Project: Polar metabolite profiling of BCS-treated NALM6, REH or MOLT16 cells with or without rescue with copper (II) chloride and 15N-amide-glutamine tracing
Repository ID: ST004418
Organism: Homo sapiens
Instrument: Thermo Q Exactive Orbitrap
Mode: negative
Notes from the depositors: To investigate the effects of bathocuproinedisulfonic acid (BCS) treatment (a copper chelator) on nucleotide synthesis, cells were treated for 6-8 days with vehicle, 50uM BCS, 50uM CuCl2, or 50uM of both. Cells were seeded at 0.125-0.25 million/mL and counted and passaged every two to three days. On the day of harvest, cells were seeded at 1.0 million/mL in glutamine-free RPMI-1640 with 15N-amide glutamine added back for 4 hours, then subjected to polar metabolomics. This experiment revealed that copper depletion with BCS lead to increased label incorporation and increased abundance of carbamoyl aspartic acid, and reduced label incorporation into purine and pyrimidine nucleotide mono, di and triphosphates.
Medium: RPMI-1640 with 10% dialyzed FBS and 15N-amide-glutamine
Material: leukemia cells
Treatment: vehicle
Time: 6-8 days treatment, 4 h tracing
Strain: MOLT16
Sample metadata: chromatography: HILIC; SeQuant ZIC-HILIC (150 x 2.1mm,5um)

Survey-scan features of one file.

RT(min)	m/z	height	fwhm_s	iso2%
9.65	407.063	2.4e5	13	-
9.65	122.026	2.1e5	7	-
9.65	333.028	2.0e5	6	-
9.65	353.053	1.8e5	10	-
9.65	259.978	1.5e5	13	-
9.65	279.061	1.5e5	15	-
9.65	316.068	1.3e5	15	-
9.67	505.145	1.7e5	8	-
9.67	182.060	2.9e6	16	-
9.67	409.099	1.2e6	35	-
9.67	78.959	4.3e5	7	-
9.67	358.091	3.3e5	12	-
9.67	568.130	2.9e5	12	-
9.67	122.987	2.7e5	13	-
9.67	152.013	2.5e5	7	-
9.67	374.086	2.5e5	13	-
9.67	574.035	2.5e5	15	-
9.67	295.068	2.4e5	16	-
9.67	551.123	2.0e5	10	-
9.67	290.052	1.8e5	12	-
9.67	154.029	1.5e5	6	-
9.69	244.060	1.6e6	15	-
9.70	182.011	2.1e6	42	-
9.70	309.019	2.0e6	13	-
9.70	262.018	3.7e5	9	-
9.70	287.041	3.4e5	12	-
9.70	589.027	3.3e5	11	-
9.70	142.016	2.5e5	12	-
9.70	580.065	1.7e5	7	-
9.70	116.037	1.7e5	7	-
9.70	289.057	1.5e5	4	-
9.72	396.999	1.5e6	13	8
9.72	174.965	1.4e6	18	-
9.72	573.031	8.5e5	15	-
9.72	337.042	4.3e5	29	-
9.72	405.068	3.8e5	19	-
9.72	109.042	2.6e5	12	-
9.72	106.997	2.5e5	16	-
9.72	331.049	2.1e5	15	-
9.72	423.041	1.6e5	12	-
9.72	245.063	1.5e5	6	-
9.72	230.981	1.4e5	6	-
9.74	381.049	5.7e5	5	-
9.74	361.023	8.3e5	26	-
9.74	124.000	6.9e5	15	-
9.74	78.959	4.0e5	12	-
9.74	134.049	3.6e5	19	-
9.74	139.025	3.4e5	17	-
9.74	353.009	3.0e5	12	-
9.74	171.031	2.3e5	20	-
9.74	216.033	2.3e5	10	-
9.74	233.156	2.0e5	31	-
9.74	542.101	2.0e5	11	-
9.74	201.053	1.7e5	7	-
9.74	100.988	1.7e5	12	-
9.74	278.003	1.4e5	12	-
9.74	362.994	1.4e5	4	-
9.74	267.073	1.4e5	4	-
9.77	261.073	2.6e6	13	-
9.77	323.063	2.6e6	25	-
9.77	175.042	3.4e5	17	-
9.77	505.065	3.1e5	6	-
9.77	185.113	2.5e5	36	-
9.77	175.051	2.2e5	15	-
9.77	355.053	2.0e5	16	-
9.77	343.092	1.9e5	9	-
9.77	308.062	1.7e5	10	-
9.77	153.021	1.4e5	15	-
9.79	366.068	1.1e6	20	-
9.79	175.086	8.0e5	7	-
9.79	294.084	6.8e5	16	-
9.79	130.053	3.5e5	12	-
9.79	319.048	3.3e5	25	-
9.79	471.027	2.2e5	22	-
9.79	350.045	1.6e5	18	-
9.79	345.028	1.6e5	9	-
9.79	187.026	1.4e5	7	-
9.79	248.042	1.4e5	15	-
9.82	118.053	6.9e5	13	-
9.82	114.021	5.7e5	22	-
9.82	88.041	5.4e5	12	-
9.82	330.045	4.1e5	8	-
9.82	300.050	3.8e5	12	-
9.82	686.122	3.1e5	10	-
9.82	123.011	1.5e5	26	-
9.82	402.049	1.5e5	16	-
9.82	352.089	1.5e5	19	-
9.84	137.042	1.7e6	13	-
9.84	525.038	6.3e5	13	-
9.84	327.048	3.1e5	15	-
9.84	91.022	3.0e5	32	-
9.84	86.025	2.9e5	31	-
9.84	177.005	2.8e5	38	-
9.84	350.074	2.1e5	12	-
9.84	360.027	1.8e5	24	-
9.84	200.026	1.7e5	7	-
9.84	372.039	1.5e5	12	-
9.84	133.029	1.4e5	10	-
9.84	438.089	1.4e5	19	-
9.87	89.025	1.7e6	16	-
